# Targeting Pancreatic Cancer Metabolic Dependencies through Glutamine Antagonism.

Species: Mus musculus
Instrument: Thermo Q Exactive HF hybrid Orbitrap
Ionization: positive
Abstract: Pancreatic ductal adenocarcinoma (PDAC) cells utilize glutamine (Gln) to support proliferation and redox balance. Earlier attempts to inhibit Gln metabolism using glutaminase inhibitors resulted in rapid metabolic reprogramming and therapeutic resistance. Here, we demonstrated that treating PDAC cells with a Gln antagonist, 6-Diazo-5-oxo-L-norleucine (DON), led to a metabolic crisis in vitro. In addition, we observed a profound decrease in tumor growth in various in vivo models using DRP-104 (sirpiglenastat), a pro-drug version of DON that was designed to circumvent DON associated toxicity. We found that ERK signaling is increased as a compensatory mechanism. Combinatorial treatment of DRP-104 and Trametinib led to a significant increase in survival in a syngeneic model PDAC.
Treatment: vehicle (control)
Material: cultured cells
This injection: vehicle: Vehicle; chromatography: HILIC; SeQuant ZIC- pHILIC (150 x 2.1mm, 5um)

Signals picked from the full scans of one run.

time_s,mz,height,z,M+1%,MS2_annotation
9,95.0609,2.3e6,-,-,
9,114.0665,1.2e6,-,-,
9,112.0872,9.6e5,-,-,
9,102.1282,8.4e5,-,-,
9,128.9536,7.4e5,-,-,
9,199.1805,5.2e5,-,-,
9,118.0865,4.8e5,-,-,
9,228.2321,2.7e5,-,-,
9,214.2527,2.6e5,-,-,
11,112.0508,3.1e5,-,-,
13,151.0965,3.3e5,-,-,
15,123.0555,7.6e5,1,3,
16,114.0916,1.4e6,1,3,
16,163.1328,4.7e5,-,-,
24,213.0981,8.9e5,-,-,
34,213.0980,1.0e6,-,-,
42,213.0980,1.1e6,-,-,
75,233.9147,4.9e5,-,-,
76,213.0980,1.2e6,-,-,
76,235.9126,4.4e5,-,-,
87,213.0980,1.4e6,-,-,
114,234.0768,5.3e6,1,6,
116,213.0980,1.4e6,-,-,
116,168.0687,1.3e6,-,-,
116,250.0506,1.2e6,-,-,
116,445.1638,6.8e5,-,-,
126,146.9802,2.5e6,1,3,
126,213.0980,2.5e6,1,9,
126,92.0374,3.1e5,-,-,
129,214.0905,1.7e6,1,6,
131,339.2889,2.5e6,1,17,C21H39O3+
133,603.5333,1.2e6,1,43,C39H72O5 [M+H-H2O]+
133,790.5574,8.9e5,1,47,
133,627.5332,6.9e5,1,40,
133,629.5493,6.0e5,1,52,
133,762.5260,4.9e5,1,41,
133,577.5179,4.1e5,1,51,
133,880.5886,4.0e5,1,46,
133,311.2573,3.2e5,1,24,
133,383.2166,2.5e5,-,-,
135,788.5427,4.1e5,1,50,
135,904.5890,3.3e5,1,48,
135,575.5018,2.9e5,1,39,
135,625.5173,2.8e5,1,42,
135,798.6346,2.8e5,-,-,
135,121.9875,2.7e5,-,-,
137,760.5834,2.8e7,1,44,PC 34:1; C42H82NO8P [M+H]+
137,746.6044,1.7e7,1,42,
137,772.6199,8.1e6,1,44,PC O-36:2; C44H86NO7P [M+H]+
137,703.5730,2.3e6,1,36,
137,814.6300,2.0e6,1,48,
137,720.5882,1.7e6,1,39,
137,770.6037,1.5e6,1,49,
137,734.5652,1.5e6,1,41,
137,692.5573,7.9e5,1,41,
137,813.6818,6.4e5,1,51,
137,369.3507,4.3e5,1,36,
137,800.6502,4.0e5,1,48,
137,802.6662,2.8e5,1,45,
137,811.6656,2.7e5,1,57,
137,601.5174,2.7e5,1,49,
137,800.6151,2.3e5,-,-,
137,78.0616,2.3e5,-,-,
138,786.5993,2.4e7,1,47,PC 36:2; C44H84NO8P [M+H]+
138,732.5525,1.5e7,-,-,
138,718.5730,5.3e6,1,40,PC O-32:1; C40H80NO7P [M+H]+
138,744.5887,4.8e6,1,42,
138,184.0731,4.7e6,1,4,
138,784.5833,2.3e6,-,-,
138,706.5367,2.1e6,1,36,PC 30:0; C38H76NO8P [M+H]+
138,772.5834,7.9e5,1,49,
138,716.5569,7.3e5,-,-,
138,504.3225,5.5e5,1,33,
138,742.5727,4.9e5,1,42,
138,795.6067,3.2e5,-,-,
138,797.6218,2.9e5,-,-,
138,820.6406,2.8e5,1,37,
138,122.0111,2.8e5,-,-,
138,834.5977,2.7e5,1,54,
138,78.0728,2.4e5,-,-,
138,121.9663,2.4e5,-,-,
138,121.9879,2.4e5,-,-,
140,756.5519,8.4e5,1,49,
140,812.6143,8.2e5,1,54,
140,279.1584,6.1e5,1,18,
140,190.0497,6.0e5,-,-,
140,774.5980,5.1e5,1,52,
140,124.9998,4.9e5,-,-,
140,732.5867,4.2e5,1,64,
140,371.1002,3.4e5,-,-,
140,628.1929,2.9e5,1,54,
140,121.0284,2.8e5,-,-,
140,836.6146,2.6e5,1,64,
140,78.0612,2.4e5,-,-,
140,702.2113,2.4e5,-,-,
142,391.2836,1.4e7,1,23,
142,782.5676,8.6e5,1,45,
142,810.5985,8.4e5,1,52,
142,768.5878,7.5e5,1,50,
142,702.5050,2.9e5,1,46,
